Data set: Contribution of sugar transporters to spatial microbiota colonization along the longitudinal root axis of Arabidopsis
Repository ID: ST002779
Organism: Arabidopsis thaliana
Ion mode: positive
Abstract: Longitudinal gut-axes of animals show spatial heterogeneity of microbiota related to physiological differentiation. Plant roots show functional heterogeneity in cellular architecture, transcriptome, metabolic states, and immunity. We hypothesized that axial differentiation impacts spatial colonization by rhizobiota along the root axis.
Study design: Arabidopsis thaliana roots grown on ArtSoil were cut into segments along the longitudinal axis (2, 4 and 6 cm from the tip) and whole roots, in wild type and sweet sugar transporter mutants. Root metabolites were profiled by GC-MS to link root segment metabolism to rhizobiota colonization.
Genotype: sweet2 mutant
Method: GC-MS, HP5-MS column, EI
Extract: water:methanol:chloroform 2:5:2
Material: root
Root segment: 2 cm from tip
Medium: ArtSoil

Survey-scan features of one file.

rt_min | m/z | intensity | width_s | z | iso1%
14.75 | 307.1 | 5.1e4 | 2 | 1 | 28
14.75 | 291.1 | 5.0e4 | 2 | 1 | 31
14.75 | 305.1 | 4.6e4 | 2 | - | -
14.75 | 231.1 | 4.4e4 | 2 | - | -
14.75 | 89.0 | 4.2e4 | 2 | 1 | 10
14.75 | 201.1 | 4.0e4 | 2 | - | -
14.75 | 277.1 | 4.0e4 | 2 | - | -
14.75 | 131.0 | 3.6e4 | 3 | 1 | 18
14.75 | 364.2 | 3.6e4 | 2 | - | -
14.75 | 230.1 | 3.4e4 | 2 | - | -
14.75 | 274.1 | 3.1e4 | 2 | 1 | 32
14.75 | 130.1 | 2.9e4 | 2 | - | -
14.75 | 262.1 | 2.7e4 | 2 | 1 | 24
14.75 | 233.1 | 2.7e4 | 2 | - | -
14.75 | 190.0 | 2.5e4 | 2 | - | -
14.75 | 216.1 | 2.5e4 | 2 | - | -
14.75 | 163.0 | 2.3e4 | 2 | 1 | 16
14.75 | 221.1 | 2.2e4 | 2 | 1 | 24
14.75 | 306.1 | 1.9e4 | 2 | - | -
14.75 | 143.0 | 1.8e4 | 2 | - | -
14.75 | 100.0 | 1.8e4 | 3 | - | -
14.75 | 365.2 | 1.7e4 | 2 | - | -
14.75 | 101.0 | 1.7e4 | 2 | - | -
14.75 | 234.1 | 1.7e4 | 2 | - | -
14.75 | 232.1 | 1.5e4 | 2 | - | -
14.75 | 177.0 | 1.4e4 | 2 | 1 | 22
14.75 | 244.1 | 1.4e4 | 2 | - | -
14.75 | 374.2 | 1.3e4 | 2 | 1 | 39
14.75 | 269.1 | 1.3e4 | 2 | - | -
14.75 | 246.1 | 1.3e4 | 2 | - | -
14.75 | 278.1 | 1.3e4 | 2 | - | -
14.75 | 173.1 | 1.2e4 | 2 | - | -
14.75 | 376.2 | 1.2e4 | 2 | 1 | 34
14.75 | 114.0 | 1.2e4 | 2 | - | -
14.75 | 102.0 | 1.2e4 | 2 | - | -
14.75 | 175.0 | 1.1e4 | 2 | 1 | 22
14.75 | 83.0 | 1.0e4 | 2 | - | -
14.75 | 243.1 | 9.8e3 | 2 | - | -
14.75 | 142.0 | 9.4e3 | 2 | - | -
14.75 | 186.1 | 9.4e3 | 2 | - | -
14.75 | 344.1 | 9.4e3 | 2 | - | -
14.75 | 203.1 | 1.4e4 | 2 | - | -
14.75 | 300.1 | 1.4e4 | 2 | 1 | 31
14.75 | 172.1 | 1.3e4 | 2 | - | -
14.75 | 202.1 | 1.1e4 | 2 | - | -
14.75 | 343.1 | 1.0e4 | 2 | - | -
14.90 | 189.0 | 1.4e4 | 2 | - | -
14.91 | 319.2 | 1.7e5 | 2 | 1 | 28
14.91 | 73.1 | 1.5e5 | 2 | 1 | 10
14.91 | 205.1 | 1.3e5 | 2 | 1 | 19
14.91 | 160.1 | 5.6e4 | 2 | 1 | 20
14.91 | 217.1 | 5.5e4 | 2 | 1 | 22
14.91 | 103.0 | 4.6e4 | 2 | 1 | 11
14.91 | 129.0 | 2.4e4 | 2 | - | -
14.91 | 157.0 | 2.4e4 | 2 | 1 | 15
14.91 | 133.0 | 2.2e4 | 2 | - | -
14.91 | 117.0 | 2.0e4 | 3 | 1 | 11
14.91 | 204.1 | 1.8e4 | 2 | - | -
14.91 | 229.1 | 1.8e4 | 2 | - | -
14.91 | 89.0 | 9.9e3 | 2 | 1 | 11
14.91 | 201.1 | 9.4e3 | 2 | - | -
14.91 | 191.0 | 9.2e3 | 3 | 1 | 21
14.91 | 307.1 | 9.1e3 | 2 | 1 | 29
15.01 | 205.1 | 1.1e4 | 2 | 1 | 22
15.02 | 319.1 | 1.2e4 | 2 | 1 | 32
15.13 | 281.0 | 1.8e4 | 2 | 1 | 27
15.13 | 221.0 | 9.5e3 | 2 | 1 | 25
15.33 | 204.1 | 3.6e4 | 2 | 1 | 23
15.33 | 217.1 | 1.3e4 | 2 | - | -
15.34 | 191.1 | 1.9e4 | 2 | 1 | 19
15.53 | 117.0 | 9.8e3 | 3 | 1 | 14
15.55 | 292.1 | 2.0e4 | 2 | 1 | 31
15.55 | 319.2 | 1.5e4 | 2 | 1 | 30
15.55 | 205.1 | 1.4e4 | 2 | 1 | 22
15.55 | 217.1 | 1.6e4 | 2 | 1 | 23
15.55 | 305.1 | 1.0e4 | 2 | 1 | 32
15.58 | 221.1 | 9.6e3 | 2 | 1 | 25
15.63 | 117.0 | 5.0e5 | 2 | 1 | 10
15.63 | 73.1 | 3.1e5 | 2 | 1 | 11
15.63 | 132.0 | 2.7e5 | 2 | - | -
15.63 | 75.0 | 2.3e5 | 2 | 1 | 8
15.63 | 129.0 | 2.0e5 | 2 | 1 | 14
15.63 | 145.1 | 1.6e5 | 2 | 1 | 15
15.63 | 131.0 | 8.0e4 | 2 | - | -
15.63 | 133.0 | 5.4e4 | 2 | - | -
15.63 | 69.1 | 4.1e4 | 2 | - | -
15.63 | 269.2 | 3.2e4 | 2 | 1 | 22
15.63 | 116.0 | 2.6e4 | 2 | - | -
15.63 | 83.1 | 2.5e4 | 2 | - | -
15.63 | 95.1 | 2.3e4 | 2 | - | -
15.63 | 97.1 | 2.3e4 | 2 | - | -
15.63 | 81.1 | 1.9e4 | 2 | - | -
15.63 | 98.1 | 1.8e4 | 2 | - | -
15.63 | 143.0 | 1.7e4 | 2 | - | -
15.63 | 134.0 | 1.4e4 | 2 | - | -
15.63 | 67.0 | 1.4e4 | 2 | - | -
15.63 | 171.1 | 1.4e4 | 2 | 1 | 19
15.63 | 61.0 | 1.3e4 | 2 | 1 | 9
15.63 | 72.1 | 1.2e4 | 2 | - | -
15.63 | 111.1 | 1.2e4 | 2 | - | -
15.63 | 71.1 | 1.2e4 | 2 | - | -
15.63 | 84.1 | 1.2e4 | 2 | - | -
15.63 | 105.0 | 1.2e4 | 2 | - | -
15.63 | 109.1 | 1.0e4 | 2 | - | -
15.63 | 89.0 | 1.0e4 | 2 | - | -
15.64 | 313.3 | 5.7e5 | 2 | 1 | 25
15.64 | 201.1 | 5.7e4 | 2 | 1 | 16
15.64 | 328.3 | 5.3e4 | 2 | 1 | 27
15.64 | 285.2 | 3.2e4 | 2 | 1 | 25
15.64 | 187.1 | 2.1e4 | 2 | - | -
15.64 | 185.1 | 2.1e4 | 2 | 1 | 16
15.64 | 159.1 | 1.8e4 | 2 | 1 | 17
15.64 | 243.2 | 1.7e4 | 2 | 1 | 21
15.64 | 229.1 | 1.2e4 | 2 | - | -
15.64 | 257.2 | 1.2e4 | 2 | 1 | 27
15.93 | 189.1 | 1.4e4 | 2 | 1 | 21
15.93 | 259.1 | 2.3e4 | 2 | 1 | 21
15.93 | 100.0 | 1.0e4 | 3 | - | -
16.12 | 204.1 | 1.0e4 | 2 | 1 | 25
16.24 | 204.1 | 1.6e4 | 3 | - | -
16.24 | 129.0 | 9.6e3 | 2 | - | -
16.24 | 217.1 | 7.5e4 | 2 | 1 | 19
16.24 | 305.1 | 7.5e4 | 2 | 1 | 30
16.24 | 73.1 | 6.5e4 | 3 | 1 | 9
16.24 | 191.1 | 4.0e4 | 2 | 1 | 18
16.24 | 318.1 | 3.9e4 | 2 | - | -
16.24 | 265.1 | 1.9e4 | 2 | 1 | 25
16.24 | 319.2 | 1.8e4 | 2 | - | -
16.24 | 133.0 | 1.2e4 | 3 | - | -
16.26 | 221.1 | 1.9e4 | 2 | 1 | 24
16.26 | 355.1 | 3.6e4 | 2 | 1 | 37
16.26 | 281.0 | 1.9e4 | 2 | 1 | 30
16.89 | 117.0 | 9.9e3 | 6 | - | -
16.97 | 333.1 | 1.1e4 | 2 | 1 | 32
17.05 | 83.1 | 3.2e4 | 2 | - | -
17.05 | 134.0 | 1.8e4 | 2 | - | -
17.05 | 341.3 | 6.4e5 | 2 | 1 | 27
17.05 | 117.0 | 5.6e5 | 2 | 1 | 10
17.05 | 73.1 | 3.3e5 | 2 | 1 | 10
17.05 | 132.0 | 3.2e5 | 2 | - | -
17.05 | 75.0 | 2.4e5 | 2 | 1 | 8
17.05 | 129.0 | 2.3e5 | 2 | 1 | 13
17.05 | 145.1 | 2.2e5 | 1 | 1 | 14
17.05 | 356.3 | 8.8e4 | 2 | 1 | 28
17.05 | 131.0 | 8.3e4 | 2 | - | -
17.05 | 201.1 | 7.7e4 | 2 | 1 | 20
17.05 | 133.0 | 7.3e4 | 2 | - | -
17.05 | 69.1 | 5.0e4 | 2 | - | -
17.05 | 313.3 | 4.1e4 | 2 | 1 | 27
17.05 | 297.3 | 3.8e4 | 2 | 1 | 24
17.05 | 97.1 | 3.1e4 | 2 | - | -
17.05 | 116.0 | 2.9e4 | 1 | - | -
17.05 | 95.1 | 2.8e4 | 2 | - | -
17.05 | 185.1 | 2.6e4 | 2 | 1 | 19
17.05 | 98.1 | 2.5e4 | 1 | - | -
17.05 | 257.2 | 2.5e4 | 2 | 1 | 27
17.05 | 187.1 | 2.5e4 | 2 | - | -
17.05 | 159.1 | 2.3e4 | 2 | 1 | 18
17.05 | 81.0 | 2.3e4 | 2 | - | -
17.05 | 143.0 | 2.0e4 | 2 | - | -
17.05 | 71.1 | 1.9e4 | 1 | - | -
17.05 | 111.1 | 1.7e4 | 2 | - | -
17.05 | 67.0 | 1.7e4 | 2 | - | -
17.05 | 171.1 | 1.5e4 | 2 | 1 | 17
17.05 | 243.1 | 1.4e4 | 2 | - | -
17.05 | 84.1 | 1.4e4 | 2 | - | -
17.05 | 72.1 | 1.4e4 | 2 | - | -
17.05 | 85.1 | 1.3e4 | 2 | - | -
17.05 | 61.0 | 1.2e4 | 2 | 1 | 10
17.05 | 271.2 | 1.2e4 | 2 | 1 | 27
17.05 | 105.0 | 1.1e4 | 2 | 1 | 15
17.05 | 109.1 | 1.1e4 | 2 | - | -
17.05 | 89.0 | 1.1e4 | 2 | - | -
17.05 | 99.0 | 1.1e4 | 2 | - | -
17.05 | 241.1 | 1.0e4 | 2 | - | -
17.05 | 215.1 | 1.0e4 | 1 | 1 | 25
17.05 | 70.1 | 1.0e4 | 2 | - | -
17.05 | 112.1 | 9.3e3 | 1 | - | -
17.09 | 299.1 | 1.2e4 | 4 | - | -
17.09 | 227.0 | 1.1e4 | 2 | - | -
17.12 | 414.2 | 2.3e4 | 2 | 1 | 37
17.12 | 242.1 | 9.2e3 | 2 | - | -
17.19 | 333.1 | 1.1e4 | 2 | - | -
17.29 | 73.1 | 3.9e4 | 3 | 1 | 11
17.29 | 429.1 | 3.6e4 | 2 | 1 | 42
17.29 | 355.1 | 3.4e4 | 2 | 1 | 37
17.29 | 221.1 | 2.8e4 | 2 | 1 | 23
17.29 | 281.0 | 2.6e4 | 2 | 1 | 28
17.91 | 387.2 | 1.0e4 | 2 | 1 | 32
17.91 | 299.0 | 9.1e3 | 2 | 1 | 30
18.23 | 73.0 | 4.9e4 | 2 | 1 | 10
18.24 | 281.0 | 4.1e4 | 2 | 1 | 31
18.24 | 221.1 | 3.8e4 | 2 | 1 | 23
18.24 | 355.1 | 3.4e4 | 2 | 1 | 36
18.24 | 429.1 | 3.0e4 | 2 | 1 | 43
18.24 | 503.2 | 1.5e4 | 2 | 1 | 51
18.24 | 295.1 | 1.2e4 | 2 | 1 | 30
18.24 | 341.0 | 1.2e4 | 2 | 1 | 30
19.13 | 355.1 | 6.2e4 | 2 | 1 | 35
19.13 | 73.1 | 5.5e4 | 2 | 1 | 10
